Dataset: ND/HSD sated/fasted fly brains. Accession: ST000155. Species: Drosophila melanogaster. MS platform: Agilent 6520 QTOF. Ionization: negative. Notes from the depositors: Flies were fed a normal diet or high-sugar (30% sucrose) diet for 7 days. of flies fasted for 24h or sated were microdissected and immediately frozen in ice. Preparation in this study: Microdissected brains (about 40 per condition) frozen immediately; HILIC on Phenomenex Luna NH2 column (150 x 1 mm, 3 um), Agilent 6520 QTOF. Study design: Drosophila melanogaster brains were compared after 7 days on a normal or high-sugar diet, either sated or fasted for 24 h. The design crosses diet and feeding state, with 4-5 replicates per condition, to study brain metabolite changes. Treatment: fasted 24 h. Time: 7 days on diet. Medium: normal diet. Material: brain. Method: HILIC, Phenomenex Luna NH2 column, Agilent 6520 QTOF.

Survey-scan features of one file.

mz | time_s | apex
595.288 | 545 | 2.6e4
812.544 | 545 | 9.6e3
772.547 | 546 | 3.2e3
571.289 | 546 | 2.4e3
810.525 | 549 | 4.7e3
593.272 | 550 | 1.2e4
788.541 | 551 | 8.8e4
824.483 | 551 | 4.0e3
699.495 | 552 | 2.4e3
808.510 | 553 | 9.7e3
786.529 | 554 | 2.8e5
806.494 | 556 | 8.6e3
569.271 | 557 | 5.0e3
822.467 | 557 | 3.0e3
784.512 | 558 | 2.5e5
772.520 | 561 | 2.5e3
782.497 | 562 | 2.6e5
804.478 | 562 | 8.4e3
180.066 | 563 | 4.8e3
820.451 | 563 | 3.4e3
760.511 | 564 | 3.2e4
803.467 | 564 | 4.7e3
780.481 | 566 | 3.0e5
693.448 | 566 | 2.6e3
802.463 | 567 | 9.9e3
818.437 | 567 | 4.1e3
758.496 | 568 | 5.2e4
778.466 | 570 | 1.5e5
800.449 | 570 | 6.4e3
756.481 | 571 | 4.7e4
816.424 | 571 | 2.7e3
754.466 | 573 | 1.7e4
732.481 | 574 | 5.0e3
734.494 | 574 | 3.2e3
247.043 | 577 | 2.6e3
730.465 | 577 | 2.6e3
208.934 | 594 | 3.8e3
242.176 | 595 | 3.7e3
210.925 | 595 | 2.3e3
210.924 | 596 | 2.2e3
124.007 | 606 | 9.7e4
286.976 | 606 | 2.6e3
126.004 | 608 | 5.1e3
249.021 | 608 | 3.1e3
271.003 | 609 | 7.3e3
125.009 | 609 | 3.6e3
876.956 | 624 | 2.1e3
127.050 | 640 | 2.4e3
167.043 | 643 | 4.9e3
145.061 | 644 | 2.1e4
286.911 | 653 | 3.9e3
292.892 | 656 | 2.3e3
232.923 | 663 | 9.6e3
194.939 | 663 | 2.7e3
188.938 | 682 | 3.1e3
116.963 | 684 | 3.1e3
176.044 | 684 | 2.4e3
176.983 | 686 | 6.6e3
247.039 | 686 | 2.2e3
154.061 | 688 | 1.2e4
214.047 | 689 | 2.5e3
198.892 | 689 | 2.3e3
152.938 | 691 | 3.4e3
246.980 | 692 | 2.6e3
258.847 | 697 | 3.5e3
256.851 | 697 | 3.1e3
316.807 | 699 | 2.5e3
722.475 | 701 | 2.4e3
723.480 | 705 | 4.2e3
522.282 | 705 | 4.0e3
710.472 | 712 | 2.9e3
276.930 | 712 | 2.6e3
794.422 | 713 | 5.4e3
260.918 | 713 | 2.2e3
440.678 | 714 | 3.6e3
332.915 | 714 | 3.2e3
330.918 | 715 | 7.8e3
556.596 | 715 | 2.3e3
955.971 | 716 | 1.8e4
388.712 | 716 | 2.6e3
710.972 | 716 | 2.4e3
258.920 | 717 | 1.3e4
210.841 | 717 | 5.3e3
324.761 | 717 | 4.9e3
796.419 | 717 | 4.7e3
520.267 | 717 | 4.1e3
798.415 | 717 | 2.9e3
678.504 | 717 | 2.9e3
498.637 | 717 | 2.9e3
680.501 | 717 | 2.1e3
94.925 | 718 | 9.5e3
562.586 | 718 | 8.5e3
504.628 | 718 | 7.9e3
328.755 | 718 | 7.2e3
312.907 | 718 | 4.0e3
208.844 | 718 | 3.6e3
212.838 | 718 | 2.2e3
576.563 | 718 | 2.2e3
502.631 | 719 | 9.6e3
272.794 | 719 | 7.0e3
446.670 | 719 | 6.2e3
257.924 | 719 | 3.7e3
736.463 | 719 | 2.5e3
270.797 | 720 | 2.0e4
266.803 | 720 | 1.8e4
442.675 | 720 | 8.2e3
150.886 | 720 | 7.1e3
384.717 | 720 | 4.8e3
564.584 | 720 | 4.7e3
616.551 | 720 | 3.0e3
676.507 | 720 | 2.8e3
444.672 | 721 | 1.0e4
560.589 | 721 | 1.0e4
326.758 | 721 | 8.9e3
152.883 | 721 | 7.5e3
386.714 | 721 | 4.5e3
330.753 | 721 | 3.4e3
259.920 | 721 | 2.9e3
154.880 | 721 | 2.7e3
382.719 | 721 | 2.1e3
92.928 | 722 | 1.4e4
268.800 | 723 | 2.9e4
500.634 | 723 | 7.9e3
558.592 | 723 | 6.7e3
620.546 | 723 | 4.3e3
792.424 | 723 | 4.1e3
506.626 | 723 | 3.7e3
518.252 | 723 | 2.8e3
957.969 | 724 | 5.9e3
618.548 | 724 | 4.7e3
448.667 | 724 | 2.7e3
578.561 | 724 | 2.2e3
1033.987 | 725 | 5.8e3
187.041 | 725 | 2.7e3
248.838 | 726 | 2.2e3
250.834 | 727 | 2.6e3
314.808 | 727 | 2.3e3
171.026 | 727 | 2.2e3
490.682 | 727 | 2.2e3
548.644 | 727 | 2.2e3
118.969 | 728 | 4.5e3
256.851 | 728 | 3.5e3
198.891 | 728 | 2.5e3
316.806 | 728 | 2.5e3
116.972 | 729 | 1.2e4
258.847 | 729 | 3.9e3
152.937 | 729 | 3.4e3
280.894 | 729 | 2.8e3
172.957 | 730 | 4.5e3
154.944 | 730 | 3.4e3
362.897 | 731 | 2.3e3
141.016 | 732 | 9.9e4
59.014 | 732 | 2.1e4
223.019 | 732 | 6.9e3
280.975 | 732 | 3.4e3
468.943 | 732 | 2.9e3
344.935 | 732 | 2.2e3
305.021 | 733 | 1.2e4
410.985 | 733 | 7.2e3
304.938 | 733 | 4.9e3
263.011 | 733 | 3.2e3
368.975 | 733 | 3.1e3
204.970 | 733 | 2.3e3
142.020 | 739 | 5.3e3
154.061 | 739 | 4.1e3
362.976 | 739 | 3.4e3
705.990 | 739 | 3.4e3
304.856 | 739 | 2.2e3
59.015 | 740 | 2.1e4
116.971 | 740 | 1.1e4
387.024 | 740 | 8.8e3
222.935 | 740 | 3.4e3
386.941 | 741 | 4.9e3
320.971 | 741 | 3.1e3
152.938 | 741 | 2.8e3
246.897 | 741 | 2.7e3
344.937 | 741 | 2.6e3
426.940 | 741 | 2.3e3
305.022 | 742 | 1.1e4
345.014 | 742 | 8.4e3
141.016 | 743 | 1.0e5
492.988 | 743 | 4.1e3
280.972 | 745 | 2.9e3
532.977 | 745 | 2.3e3
218.103 | 750 | 2.6e3
450.977 | 751 | 3.4e3
352.861 | 752 | 3.0e3
232.926 | 755 | 2.5e3
434.947 | 757 | 2.9e3
328.983 | 758 | 1.1e4
352.944 | 758 | 4.2e3
246.980 | 759 | 1.2e4
368.975 | 759 | 5.7e3
181.008 | 760 | 3.7e3
286.973 | 763 | 5.3e3
198.965 | 765 | 4.3e3
280.969 | 765 | 3.0e3
204.969 | 771 | 4.2e3
310.932 | 771 | 2.3e3
188.938 | 772 | 8.0e3
270.940 | 772 | 3.7e3
176.983 | 773 | 1.5e4
228.931 | 777 | 3.1e3
276.942 | 777 | 2.2e3
400.867 | 778 | 2.2e3
254.959 | 779 | 3.1e3
294.902 | 780 | 4.6e3
334.895 | 780 | 2.7e3
122.967 | 810 | 2.5e3
254.955 | 811 | 2.6e3
156.951 | 811 | 2.5e3
254.959 | 814 | 3.1e3
98.952 | 814 | 2.1e3
232.923 | 818 | 4.0e3
805.985 | 825 | 2.6e4
880.020 | 825 | 3.2e3
194.939 | 826 | 3.3e3
979.488 | 845 | 2.8e3
173.104 | 848 | 5.2e3
207.069 | 848 | 3.3e3
978.987 | 849 | 3.7e3
204.913 | 853 | 2.6e3
964.968 | 856 | 3.1e3
207.069 | 880 | 3.2e3
194.939 | 883 | 2.9e3
194.939 | 917 | 2.5e3
132.030 | 943 | 5.0e4
154.012 | 943 | 7.6e3
169.986 | 943 | 6.0e3
115.003 | 943 | 2.9e3
287.049 | 943 | 2.7e3
662.100 | 954 | 6.2e3
578.007 | 956 | 2.3e3
146.045 | 957 | 3.9e4
540.053 | 957 | 1.0e4
128.035 | 957 | 5.4e3
184.001 | 957 | 4.5e3
168.027 | 957 | 4.3e3
138.940 | 959 | 2.4e3
132.936 | 973 | 3.7e3
210.918 | 983 | 2.9e3
220.886 | 986 | 2.2e3
293.081 | 1010 | 2.7e3
445.052 | 1022 | 2.2e3
274.104 | 1025 | 8.3e3
175.045 | 1033 | 4.3e3
140.012 | 1036 | 2.4e3
234.922 | 1048 | 3.0e3
210.924 | 1053 | 2.5e3
156.946 | 1060 | 2.1e3
155.947 | 1065 | 2.6e3
288.909 | 1074 | 5.4e3
233.924 | 1074 | 4.7e3
234.923 | 1074 | 3.9e3
172.957 | 1075 | 2.9e4
232.924 | 1075 | 2.7e4
286.912 | 1075 | 1.0e4
310.902 | 1075 | 5.4e3
210.926 | 1075 | 3.6e3
293.891 | 1075 | 2.3e3
364.889 | 1078 | 4.3e3
292.891 | 1083 | 9.3e3
366.886 | 1085 | 2.4e3
370.868 | 1090 | 3.1e3
560.139 | 1092 | 4.2e3
306.077 | 1108 | 2.0e4
173.957 | 1109 | 3.5e3
208.934 | 1119 | 6.1e3
258.921 | 1119 | 5.0e3
210.930 | 1119 | 3.1e3
154.947 | 1120 | 2.1e4
136.937 | 1120 | 5.3e3
534.809 | 1121 | 4.0e3
174.955 | 1121 | 3.0e3
414.873 | 1122 | 2.9e3
352.858 | 1122 | 2.7e3
335.902 | 1122 | 2.6e3
474.842 | 1123 | 8.5e3
248.973 | 1123 | 7.3e3
291.084 | 1124 | 3.9e4
329.031 | 1124 | 2.3e4
336.898 | 1124 | 1.1e4
396.865 | 1124 | 1.1e4
456.831 | 1124 | 3.1e3
518.848 | 1124 | 2.4e3
412.824 | 1124 | 2.2e3
395.868 | 1125 | 2.5e3
275.089 | 1126 | 3.4e3
351.012 | 1126 | 3.2e3
188.056 | 1128 | 9.7e3
344.005 | 1129 | 7.0e3
957.970 | 1130 | 2.5e3
174.040 | 1132 | 3.1e5
114.020 | 1132 | 7.4e3
132.031 | 1132 | 2.7e3
156.030 | 1133 | 5.9e3
371.070 | 1133 | 3.1e3
211.996 | 1133 | 3.0e3
130.051 | 1134 | 5.7e4
88.041 | 1134 | 6.4e3
115.004 | 1134 | 6.3e3
196.022 | 1134 | 5.8e3
805.985 | 1135 | 1.2e4
1040.041 | 1135 | 9.3e3
955.971 | 1135 | 4.2e3
982.993 | 1135 | 3.3e3
999.924 | 1135 | 3.0e3
1001.920 | 1135 | 2.9e3
121.030 | 1136 | 4.4e3
318.996 | 1144 | 5.8e3
259.033 | 1148 | 4.5e3
531.101 | 1148 | 4.1e3
96.980 | 1148 | 3.8e3
421.007 | 1149 | 1.3e4
343.031 | 1149 | 1.0e4
498.982 | 1149 | 5.9e3
428.992 | 1149 | 3.5e3
130.062 | 1150 | 5.1e3
576.959 | 1150 | 2.6e3
155.949 | 1154 | 2.5e3
234.925 | 1154 | 2.3e3
606.075 | 1155 | 1.1e4
291.087 | 1155 | 3.3e3
348.908 | 1155 | 2.4e3
336.900 | 1156 | 9.9e3
396.868 | 1157 | 6.7e3
292.893 | 1157 | 6.7e3
425.083 | 1157 | 4.6e3
252.920 | 1157 | 2.7e3
397.866 | 1157 | 2.2e3
288.951 | 1160 | 6.5e3
366.927 | 1160 | 3.8e3
565.048 | 1162 | 6.5e3
136.937 | 1162 | 5.6e3
258.921 | 1162 | 4.7e3
370.870 | 1162 | 2.3e3
194.937 | 1163 | 2.3e3
474.844 | 1164 | 4.5e3
286.912 | 1164 | 3.2e3
194.940 | 1164 | 2.5e3
335.903 | 1164 | 2.3e3
534.810 | 1166 | 2.4e3
275.090 | 1167 | 2.6e3
406.020 | 1169 | 3.1e3
657.967 | 1169 | 2.4e3
502.010 | 1170 | 1.4e4
424.033 | 1170 | 1.3e4
579.986 | 1170 | 5.7e3
517.028 | 1170 | 4.3e3
439.051 | 1170 | 3.5e3
346.056 | 1171 | 1.2e5
361.074 | 1171 | 3.4e4
368.037 | 1171 | 5.1e3
360.072 | 1171 | 4.2e3
384.010 | 1171 | 3.0e3
693.117 | 1171 | 2.7e3
291.084 | 1172 | 7.5e3
444.032 | 1173 | 7.9e3
459.052 | 1173 | 2.5e3
112.937 | 1174 | 2.2e3
121.030 | 1179 | 2.2e5
77.041 | 1179 | 1.4e4
187.001 | 1179 | 3.2e3
165.019 | 1180 | 2.0e5
284.979 | 1180 | 2.6e3
216.928 | 1189 | 4.9e3
236.905 | 1190 | 4.8e3
254.915 | 1190 | 3.8e3
194.945 | 1191 | 4.2e3
198.919 | 1191 | 2.6e3
334.877 | 1191 | 2.5e3
176.940 | 1192 | 5.1e3
434.815 | 1196 | 3.6e3
174.948 | 1197 | 3.1e4
314.884 | 1197 | 6.8e3
434.818 | 1197 | 3.4e3
234.914 | 1198 | 1.6e4
372.858 | 1198 | 4.9e3
374.849 | 1198 | 4.3e3
296.872 | 1198 | 3.6e3
312.892 | 1199 | 1.2e4
330.901 | 1199 | 4.5e3
338.889 | 1199 | 3.5e3
398.854 | 1199 | 2.8e3
252.925 | 1200 | 8.0e3
294.882 | 1200 | 5.3e3
390.867 | 1200 | 5.1e3
476.832 | 1200 | 2.9e3
272.871 | 1201 | 2.3e3
291.083 | 1202 | 9.7e3
386.033 | 1211 | 7.4e3
252.924 | 1212 | 3.3e3
611.144 | 1219 | 1.5e4
272.883 | 1222 | 7.5e3
194.910 | 1222 | 6.5e3
350.858 | 1222 | 3.0e3
643.116 | 1227 | 3.0e3
362.051 | 1236 | 1.5e4
210.917 | 1245 | 2.4e3
352.858 | 1245 | 2.2e3
